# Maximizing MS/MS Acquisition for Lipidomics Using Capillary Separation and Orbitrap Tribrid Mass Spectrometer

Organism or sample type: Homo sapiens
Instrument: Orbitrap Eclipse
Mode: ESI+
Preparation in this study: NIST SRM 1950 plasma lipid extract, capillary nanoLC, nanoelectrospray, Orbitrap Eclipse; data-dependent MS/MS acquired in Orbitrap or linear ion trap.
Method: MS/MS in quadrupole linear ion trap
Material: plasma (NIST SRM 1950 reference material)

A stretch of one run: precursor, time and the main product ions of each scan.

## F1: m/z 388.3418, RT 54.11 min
355.3130   70
354.9761   250
284.8621   176
240.2470   53
228.0431   194
227.1360   52
226.8010   56
225.8540   49
224.1391   80
222.2080   50
146.9870   564
129.0500   999
110.9740   611
102.0510   52
101.0910   192
90.9970   52
88.8791   96
88.0121   88
74.0891   54
73.0411   100
71.0260   188
57.0070   134

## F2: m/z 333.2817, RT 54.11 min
315.1970   567
305.1050   226
290.8351   265
239.1671   177
202.9490   179
197.0451   999
163.0450   360
161.1490   188
151.0540   258
150.0370   266
148.9980   786
147.0810   302
137.1091   254
132.9220   470
122.9920   181
119.0270   485
102.1420   667
98.9261   581
97.0770   335
88.0051   396
80.9921   464
71.0910   454

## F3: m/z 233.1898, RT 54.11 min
215.9100   138
214.9070   272
205.1700   137
177.0510   572
175.0310   159
173.0630   254
163.0420   167
149.1440   126
145.1710   128
142.9600   113
135.0200   453
131.1431   303
121.0400   301
116.9160   124
105.0460   151
100.0780   141
95.0100   164
83.0731   129
78.9820   134
69.0650   198
59.0890   478
56.9390   999

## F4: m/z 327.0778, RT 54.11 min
310.3831   45
251.1690   39
250.0110   38
243.9061   42
240.1940   41
239.0970   999
231.0771   31
226.8560   52
224.9680   365
221.0871   806
153.1330   59
126.9521   35
102.0660   83
98.9850   280
91.1130   104
83.1160   32
73.0141   145
68.9890   42
67.9220   39
56.9940   103

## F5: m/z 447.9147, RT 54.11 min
431.9660   87
388.2200   89
374.9300   160
362.3250   119
361.9771   620
361.1131   168
359.9830   209
358.9880   107
320.8610   495
319.0680   187
318.6981   277
225.0500   113
223.0180   96
211.0200   144
208.8950   724
167.0221   140
151.0500   122
148.9691   311
99.1130   999
91.1051   300
74.9900   189
73.0640   260

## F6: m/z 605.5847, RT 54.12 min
570.6090   662
564.2830   87
563.6810   82
499.7400   120
416.1010   145
415.6831   135
359.7081   86
346.3350   999
299.2461   703
272.2801   87
264.2200   196
191.1560   125
124.1561   80
123.1320   146
121.0470   114
102.0660   247
85.0910   125
83.0381   102
81.0750   136
71.0311   96
68.8900   96
66.9861   144

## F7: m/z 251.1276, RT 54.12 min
233.0681   107
205.0090   36
191.0201   42
177.1330   39
175.0970   33
153.1290   49
148.9731   286
135.0370   31
120.0180   103
117.0480   43
109.1280   31
105.0110   30
98.9181   264
95.0191   119
59.0500   999
56.9730   143

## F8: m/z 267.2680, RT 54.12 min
249.1540   120
207.2420   104
169.1040   142
165.0440   126
151.0140   141
148.9661   106
147.0620   160
137.1040   126
133.1650   103
123.0290   232
121.0901   164
111.0431   115
100.9311   131
98.9591   205
97.0320   142
95.1191   188
93.0961   100
83.0800   151
81.0660   193
70.9160   119
69.0130   170
57.0290   999

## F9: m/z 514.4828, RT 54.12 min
400.4840   90
386.8430   77
371.8571   34
358.9501   48
355.3480   106
119.1341   111
102.0790   999
88.1050   541
74.0770   44
57.0620   38

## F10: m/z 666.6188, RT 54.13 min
624.8951   68
542.8600   109
515.8470   101
500.8751   47
416.7661   33
369.8331   31
369.3281   999
259.2090   57
257.2720   36
243.0571   106
233.2141   44
229.1820   50
203.1450   67
201.1420   30
175.0651   113
161.1070   104
147.0900   34
135.1250   67
109.1200   37
102.0401   57
95.0331   36

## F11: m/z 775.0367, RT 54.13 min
714.9420   628
605.0660   514
590.9730   209
577.9271   679
563.8340   277
552.0010   190
541.8620   782
540.7170   199
525.8911   288
513.8440   527
509.9140   999
509.4390   419
498.7111   170
497.9190   209
467.8840   648
425.7800   356
424.8541   300
398.7701   269
383.9630   217
355.7531   495
315.2810   421
314.3811   468

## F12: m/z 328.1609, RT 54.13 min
310.1260   53
239.1150   999
227.1380   65
224.9660   324
221.1090   701
214.2181   31
153.9631   30
125.1300   34
113.0851   36
98.9760   187
94.9750   38
91.0161   83
88.0250   44
72.9971   114
71.0750   66
69.0461   39
57.0180   102

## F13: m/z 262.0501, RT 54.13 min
244.1401   94
234.1711   47
218.0700   70
214.0050   36
206.0571   115
189.9241   73
185.8020   58
177.8580   999
175.9230   35
173.9520   77
160.8441   36
159.9370   395
158.9560   183
151.1480   40
141.8910   86
132.9391   67
115.0530   43
99.1350   575
96.0020   56
70.9150   80
68.9590   55
54.9151   178

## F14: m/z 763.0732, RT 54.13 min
746.2670   105
696.3710   194
662.2350   53
635.2630   44
620.0600   126
599.9940   118
476.0090   58
469.9741   45
468.9781   65
442.9601   54
441.6581   73
430.9590   45
427.7850   51
374.0140   49
303.1140   41
286.1870   106
285.2150   132
183.8650   73
125.0030   45
102.9331   123
102.0830   999
88.0931   596

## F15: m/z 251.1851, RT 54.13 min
235.1540   521
234.1480   286
223.9910   108
209.0281   75
196.1130   576
192.0370   162
191.0060   72
175.9460   151
149.0050   194
146.0291   92
139.9300   87
135.0480   81
121.0101   181
102.1141   999
101.0980   367
98.9590   142
88.0790   273
87.0241   116
60.0010   370
58.9851   738
57.8920   81
56.9500   365

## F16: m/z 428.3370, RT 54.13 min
204.1090   658
203.1371   999
186.0690   161
185.1171   242
140.0730   171
139.1180   268
122.1350   54
121.0171   123
102.1161   33
97.0591   31
88.1050   39
81.1120   41
74.0521   65
72.0560   44
69.0080   34
58.0301   30
56.9421   159

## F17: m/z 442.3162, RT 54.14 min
400.4840   108
382.4290   75
372.6510   85
355.9791   72
353.0390   305
352.1530   80
329.0000   64
284.0420   103
268.1121   111
255.8061   83
217.0530   149
203.0171   101
134.8981   85
116.9620   189
114.9790   80
102.0890   890
99.9981   266
98.9761   999
98.1091   70
85.0660   140
59.0041   743
56.9000   148

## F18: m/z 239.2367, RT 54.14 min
221.1351   999
211.0471   90
196.9920   80
183.0801   126
179.0771   130
163.0740   125
160.9930   104
149.0860   87
132.9940   116
123.0940   138
118.9861   89
105.0760   429
97.1210   114
95.0521   181
91.0250   661
89.0010   255
81.1140   83
73.0810   429
69.0560   96
58.9480   98
56.9900   320
44.9051   416

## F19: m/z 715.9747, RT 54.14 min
606.0240   521
591.9510   159
578.8940   727
564.6960   143
563.9720   151
542.8730   366
536.8710   186
521.8480   555
514.7921   411
510.9510   999
495.8290   138
493.9300   125
483.8160   259
468.8350   759
441.8210   361
426.8210   933
400.8900   174
399.6981   239
398.8350   204
384.8400   592
383.8560   123
356.8250   333

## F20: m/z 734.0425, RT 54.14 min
656.7750   173
617.6950   168
582.9960   237
551.2630   175
550.9250   614
537.8330   121
530.9490   151
524.0430   174
523.7260   168
509.1951   155
508.7501   388
482.9441   139
466.8061   261
439.8241   129
424.6950   176
398.8960   153
354.6761   123
184.2260   221
103.0741   135
102.0741   999
88.0870   237
73.9880   497

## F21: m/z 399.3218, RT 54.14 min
371.7630   821
357.8220   518
355.6690   132
299.1811   364
267.1700   81
255.2080   131
213.0690   98
199.1070   999
165.0471   80
147.1150   163
142.9940   290
129.0020   429
111.1090   521
101.0860   675
99.0510   98
88.0950   533
85.0170   375
83.0710   326
71.0130   493
60.0180   81
58.9050   129
56.9160   798

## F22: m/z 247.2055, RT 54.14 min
229.1320   287
219.1331   296
211.0920   266
205.1320   471
187.1000   857
177.1441   500
173.1210   670
163.1780   531
159.1410   324
148.9571   287
135.0391   916
123.1440   454
121.0750   880
118.9181   476
115.1220   741
108.9881   498
92.9911   345
81.0911   532
72.9091   315
68.9880   999
58.9190   656
57.0571   635

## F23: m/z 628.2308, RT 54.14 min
395.6890   253
370.9690   538
370.1440   401
355.1150   690
354.8060   217
314.9590   231
300.9720   263
300.2320   217
298.9630   502
298.1481   393
297.2220   487
295.1080   237
285.1021   287
242.9621   250
241.0801   999
227.0601   779
226.0400   271
225.0160   241
222.9941   736
222.0090   317
102.1120   479
89.0650   235

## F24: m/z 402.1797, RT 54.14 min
363.1190   533
300.1681   189
298.0831   353
297.0581   164
295.1111   186
242.1650   196
241.2390   296
239.9430   255
239.0941   229
227.9970   360
226.9760   764
225.8350   362
224.9980   205
222.9630   251
206.0470   168
166.9920   255
149.0430   999
121.1410   199
108.9730   195
99.0810   192
73.9550   270
56.9490   552

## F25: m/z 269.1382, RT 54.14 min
252.1231   67
235.0650   58
228.1881   177
210.0220   117
209.1640   56
168.2020   100
158.0250   336
153.1731   58
147.0350   72
140.9320   115
103.0010   87
100.0000   767
99.0141   999
87.9780   151
81.0741   93
71.0260   227
68.9020   107
58.9620   61
57.0580   334
55.9921   115
54.9381   426
45.9010   74

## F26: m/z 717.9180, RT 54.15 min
700.9810   411
607.9290   503
593.9660   270
580.9330   374
566.7241   279
565.8230   504
551.7900   272
538.8351   302
537.9700   228
523.7830   999
512.9990   856
510.8280   276
498.9670   255
495.8170   524
485.8640   251
485.5300   230
484.8470   379
471.0070   406
442.8480   227
428.6901   760
386.6650   309
183.9971   250

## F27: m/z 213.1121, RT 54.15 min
198.0120   137
171.0840   175
156.9671   347
141.0740   420
139.0450   149
135.0520   172
127.0690   139
125.9930   139
125.1451   167
111.0001   270
98.9901   518
96.9370   228
95.0940   190
88.0880   173
85.1000   142
83.0780   396
81.1170   224
72.9660   146
69.0800   999
66.9361   265
56.9230   689
54.9100   511

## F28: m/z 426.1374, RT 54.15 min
383.9100   297
369.9720   36
356.7920   33
355.8650   999
354.8540   68
349.1660   59
271.1170   206
230.8460   42
228.9621   346
101.0611   171
96.9781   31
88.0800   79
87.0981   55
85.0900   48
73.9170   30

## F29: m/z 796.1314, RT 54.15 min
587.0530   56
559.9070   47
558.0860   37
555.0021   166
527.8411   83
470.6551   32
470.0561   38
102.1120   999

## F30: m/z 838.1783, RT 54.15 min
669.0580   95
640.2700   98
616.8951   140
584.9100   683
583.8350   112
553.2921   185
552.8990   999
530.5650   160
525.8190   294
510.9440   684
510.5421   261
484.9210   178
470.7810   100
468.7231   454
461.9021   102
426.8970   160
400.8141   110
383.7620   122
371.2910   97
359.7610   100
357.2710   104
184.1101   262

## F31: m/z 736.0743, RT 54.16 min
620.8770   93
583.8630   117
551.9490   209
525.2340   53
524.8911   64
510.2141   49
509.8130   58
496.8671   49
487.3040   60
483.0510   47
482.6971   96
467.9631   132
440.8890   47
426.7700   87
425.9180   65
425.4991   73
398.7610   43
383.7650   105
383.4641   57
382.8571   45
102.0441   999
73.9940   335

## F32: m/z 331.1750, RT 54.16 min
313.3350   77
271.2140   42
270.8950   102
228.9140   154
176.9971   56
149.0390   71
123.0610   45
109.1121   38
108.1220   41
99.0200   999
97.0740   45
95.1071   73
92.0990   69
91.0920   144
88.0540   53
83.1140   52
81.0060   77
72.9690   79
71.0600   57
67.0550   41
56.9400   78
54.9800   71

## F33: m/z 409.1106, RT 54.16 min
382.9301   150
382.4311   74
374.1310   89
356.8810   120
354.7520   80
353.2180   95
352.8730   158
348.9001   89
289.0050   79
271.1730   426
270.8631   521
239.0880   109
229.0190   999
211.1780   96
207.1820   88
191.1181   90
187.0680   74
111.1360   108
102.1230   138
95.1291   117
88.0150   135
58.9360   92

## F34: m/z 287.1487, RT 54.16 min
269.1461   461
240.9460   116
227.1560   136
222.9741   120
199.1190   182
161.0841   239
149.1520   184
134.9280   121
133.0121   221
124.9470   155
123.1320   125
110.9980   648
106.9520   136
99.0090   999
97.0401   217
95.0371   249
83.0230   133
73.0120   155
69.0580   938
65.0021   137
62.9210   191
56.9881   160

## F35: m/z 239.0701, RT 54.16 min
221.0360   999
211.1210   118
149.1220   97
146.0720   84
133.1250   85
123.0330   168
121.0780   100
109.0720   102
105.1031   398
102.0810   764
95.0610   112
91.0120   546
89.0370   517
82.9550   120
80.9650   151
72.9480   420
70.9190   102
69.0900   212
58.9300   160
56.9170   392
54.9610   82
44.9390   652

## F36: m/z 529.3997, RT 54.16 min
511.4930   34
184.1080   182
104.0500   149
103.0981   234
102.1340   999

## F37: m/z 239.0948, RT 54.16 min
222.1571   999
205.2441   216
195.1390   204
158.1841   273
149.9420   160
134.0060   154
124.1040   202
111.9910   159
105.0581   245
102.9880   469
102.1240   192
97.0630   436
92.0780   390
91.0290   519
89.0051   284
86.0770   165
73.0900   576
72.0620   245
58.9960   184
58.0030   142
44.9070   509
42.9060   246

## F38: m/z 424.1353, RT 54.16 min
383.2661   100
381.8600   169
381.3850   99
378.0240   41
368.4201   41
357.8541   59
356.0970   49
355.3040   160
354.0481   290
353.6560   490
352.1950   94
275.8291   42
258.7551   56
239.1280   126
195.0690   41
133.0520   187
102.1071   230
99.0611   999
88.9890   104
88.0440   188
83.0940   93
56.9090   133

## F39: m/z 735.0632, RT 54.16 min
656.9880   105
617.9820   234
585.0090   73
583.8260   121
550.9830   579
538.1810   102
523.8881   174
510.1940   97
508.9660   500
467.2521   200
466.8910   192
439.8801   96
439.3350   68
429.0100   86
425.0930   85
424.6820   79
382.8590   289
369.8230   70
354.6901   181
102.1270   999
88.0250   94
74.0180   315

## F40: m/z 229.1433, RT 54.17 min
211.1510   53
150.9510   116
144.9980   47
141.0290   57
123.0690   69
115.1011   119
114.1060   171
111.0421   49
109.1340   61
104.9800   88
101.0790   57
100.0960   999
95.0760   94
88.0800   106
83.0531   68
73.1010   47
70.9870   59
68.9350   238
67.0401   45
57.0420   52
54.9470   207
42.9090   37

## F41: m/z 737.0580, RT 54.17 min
584.9531   249
584.6381   100
557.8331   150
553.3970   98
552.8920   999
525.7740   472
510.9490   500
509.8051   62
483.9030   182
482.9140   179
469.0120   213
468.6680   217
468.0560   77
441.9420   190
440.8430   96
427.0880   142
426.7350   405
399.8960   63
384.7250   370
357.1710   71
356.7111   147
103.1100   110

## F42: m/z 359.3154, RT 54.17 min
341.1820   35
270.1421   181
269.0540   41
225.9910   41
177.0790   31
100.0210   439
99.0920   999
95.1210   33
84.9441   31
81.0030   33
57.0721   47
54.8930   93

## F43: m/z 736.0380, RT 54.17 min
647.6251   52
620.9580   141
583.9770   165
552.4371   83
551.9070   477
538.9330   107
524.8690   243
511.8591   70
509.8270   209
484.0770   81
483.0840   85
467.9040   173
441.8670   58
440.0860   52
426.1201   71
425.7500   115
399.9891   62
398.6600   83
383.8960   163
102.0711   999
88.1090   309
74.0780   383

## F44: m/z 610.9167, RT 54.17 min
542.8410   371
511.1151   211
510.8080   140
483.7411   116
468.7671   228
441.8081   176
426.8151   273
420.7310   157
416.0690   118
372.6941   116
356.0020   991
355.0330   999
300.1410   424
299.6771   153
298.9930   227
285.9440   138
285.1490   252
239.2220   224
238.8960   137
222.0550   308
221.0560   127
91.0340   132

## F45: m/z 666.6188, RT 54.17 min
626.8290   68
570.4850   56
569.3500   70
370.2621   378
369.3040   999
324.3240   75
287.2200   92
272.2030   88
261.0680   57
244.0371   56
243.2640   110
177.0950   72
176.0261   80
175.1540   133
161.0071   134
149.1221   72
147.0951   137
123.0860   128
102.0530   238
95.0871   106
88.1071   121
81.0040   67

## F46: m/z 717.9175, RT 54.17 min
686.9971   511
658.9780   721
581.8641   604
566.9940   561
553.8840   999
552.8970   650
526.7391   407
525.0410   752
524.6300   830
513.8670   796
511.9190   474
499.5150   507
496.7061   805
470.0370   589
443.6690   561
441.6951   474
429.7600   460
427.0540   396
384.9850   686
357.6880   409
184.0880   971
86.0020   426

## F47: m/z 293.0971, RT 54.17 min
275.2041   85
251.0800   41
247.0891   32
237.0780   68
233.2400   33
222.8921   34
221.2300   31
208.8971   41
197.0891   111
148.9290   169
135.0810   33
123.0130   749
107.1171   56
101.1111   999
97.1110   50
95.1130   66
82.9770   39
81.0180   59
58.9350   79
56.9880   38

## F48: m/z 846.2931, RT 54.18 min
793.5930   122
793.1030   169
787.7200   124
780.6510   116
693.9010   130
543.2590   160
526.1120   104
469.7761   119
369.1130   159
355.1290   151
299.1130   633
295.0750   351
286.2511   250
281.0561   279
239.1291   712
225.0060   999
220.9730   476
167.1340   180
148.8830   234
120.0620   184
91.0280   137
72.9370   101

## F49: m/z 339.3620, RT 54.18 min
304.1941   462
150.1060   167
149.0290   253
135.0680   199
125.0270   150
121.0170   209
114.1171   228
110.9760   277
109.1050   292
107.1461   215
100.0560   252
98.0730   247
97.0791   999
96.0460   207
95.0980   462
86.0581   219
85.0770   202
83.0851   610
81.0320   395
71.0591   371
69.0460   680
57.0081   471

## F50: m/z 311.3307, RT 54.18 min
239.0040   999
226.9870   62
224.9680   366
221.0800   717
97.0260   34
91.0240   231
85.0940   41
73.0731   155
70.9950   34
69.0490   32
56.9991   65

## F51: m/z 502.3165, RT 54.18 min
485.1840   59
457.2940   46
449.4231   44
444.3760   46
415.2760   99
414.9500   71
409.1880   98
370.1320   61
345.0421   250
299.0521   402
289.8630   46
281.0970   69
267.0251   49
259.2480   43
239.1360   46
167.0620   336
148.9760   313
120.9660   130
102.9920   41
89.0871   205
88.0321   999
73.1060   44

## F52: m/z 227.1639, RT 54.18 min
121.0700   40
107.1211   42
100.1030   49
97.0880   32
82.9930   472
72.9310   199
68.9800   48
56.9321   42
54.9701   999

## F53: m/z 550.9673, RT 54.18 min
508.8940   157
466.7840   402
424.8271   628
382.7910   999
370.1500   205
369.0660   86
356.0920   58
354.7230   302
300.1241   104
299.8031   83
298.9920   96
296.1211   159
294.9751   87
240.0120   404
239.0571   481
226.0100   159
225.0900   224
222.0401   247
221.0730   334
167.0211   115
150.0570   61
149.0280   157

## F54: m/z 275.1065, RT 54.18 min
275.1071   999
257.1151   236
215.1691   108
201.1871   99
197.0920   482
187.0621   122
161.0120   109
149.1120   262
147.0010   192
145.0351   131
135.0471   110
133.1561   85
125.0720   101
123.0780   99
121.0760   80
109.0510   118
107.0370   118
105.0780   741
94.9651   165
86.9761   88
81.0390   140
56.9110   245

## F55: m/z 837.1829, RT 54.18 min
633.9600   136
583.8901   605
551.9620   614
550.5541   177
531.0270   140
525.2140   122
469.8120   174
467.9420   205
464.8400   121
439.7120   133
438.8580   125
426.0130   231
399.7400   139
385.7630   119
356.0120   238
220.9960   133
185.0791   190
184.1640   163
183.8510   252
142.0670   205
102.0961   999
72.9780   122

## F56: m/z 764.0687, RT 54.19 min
762.5060   84
745.7830   94
621.6541   78
620.9401   403
620.4921   105
585.6300   77
571.0750   87
553.0151   69
538.8640   148
511.8491   154
496.8631   168
483.7820   84
469.7850   109
468.2030   69
467.7880   79
454.7120   75
442.4040   85
441.9970   82
423.8400   106
356.7230   75
89.0991   116
88.0621   999

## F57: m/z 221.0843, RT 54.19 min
209.0790   58
177.1610   51
162.9960   33
148.9940   999
95.0850   39
92.9751   85
92.0200   35
91.0051   175
89.0750   37
74.9770   72
72.9751   221
57.0151   49

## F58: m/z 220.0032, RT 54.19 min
205.1141   204
204.0950   133
201.9961   136
190.0020   141
177.9000   911
163.0461   102
162.1360   127
159.9580   297
158.9371   192
146.0361   159
142.0051   564
140.9130   385
136.0411   131
132.9231   224
121.9560   96
106.0591   113
104.9750   243
96.0640   999
95.0960   971
78.0310   160
77.0540   258
56.9160   104

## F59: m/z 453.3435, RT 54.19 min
435.2910   999
389.7601   62
351.1930   68
343.3620   64
339.1030   43
336.2360   258
335.1910   102
326.1860   98
306.8330   46
239.0611   61
229.0590   55
226.0420   43
210.0380   183
209.1841   320
184.0690   64
120.9380   55
120.1020   44
109.0661   49
102.1271   518
98.9860   61
95.1070   134
88.0910   52

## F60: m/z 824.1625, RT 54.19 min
782.3300   58
732.5260   100
700.6710   85
677.6841   50
585.4640   86
585.0040   321
553.9880   46
553.3720   57
552.9540   999
525.9120   384
524.9691   57
510.8240   179
499.7071   52
483.8220   53
468.9651   133
384.6731   98
382.4700   54
321.2230   51
203.0971   45
184.1980   154
130.0630   51
88.0460   207

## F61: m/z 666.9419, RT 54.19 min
624.8800   289
582.8201   86
542.9450   264
529.8940   76
515.8240   321
500.7701   82
473.6871   120
472.8910   43
458.8380   146
431.7990   56
416.6971   148
369.9060   54
369.3730   999
356.8221   46
287.2321   44
259.3060   59
257.2031   56
203.1781   42
149.0270   62
147.0650   50
133.0370   58
109.0820   47

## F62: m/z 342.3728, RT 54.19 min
326.0720   82
324.3640   87
251.1200   60
239.1930   74
211.0441   110
199.0720   80
173.9181   127
136.9790   69
100.0340   250
99.0570   463
97.0530   99
96.0330   85
90.9950   75
88.1200   99
85.0230   369
83.0640   89
81.0961   69
74.0620   142
72.9931   116
70.9810   197
69.0700   88
56.9580   999

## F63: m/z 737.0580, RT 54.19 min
696.7870   62
660.9280   85
622.2051   130
586.9771   107
585.9840   66
560.8431   74
554.9590   564
545.4130   84
527.8660   130
512.9760   412
485.9700   86
470.8611   133
469.7941   122
428.8130   172
401.6780   106
386.7630   195
358.9020   144
184.0370   999
103.0511   217
102.0171   768
85.9241   75
74.0210   161
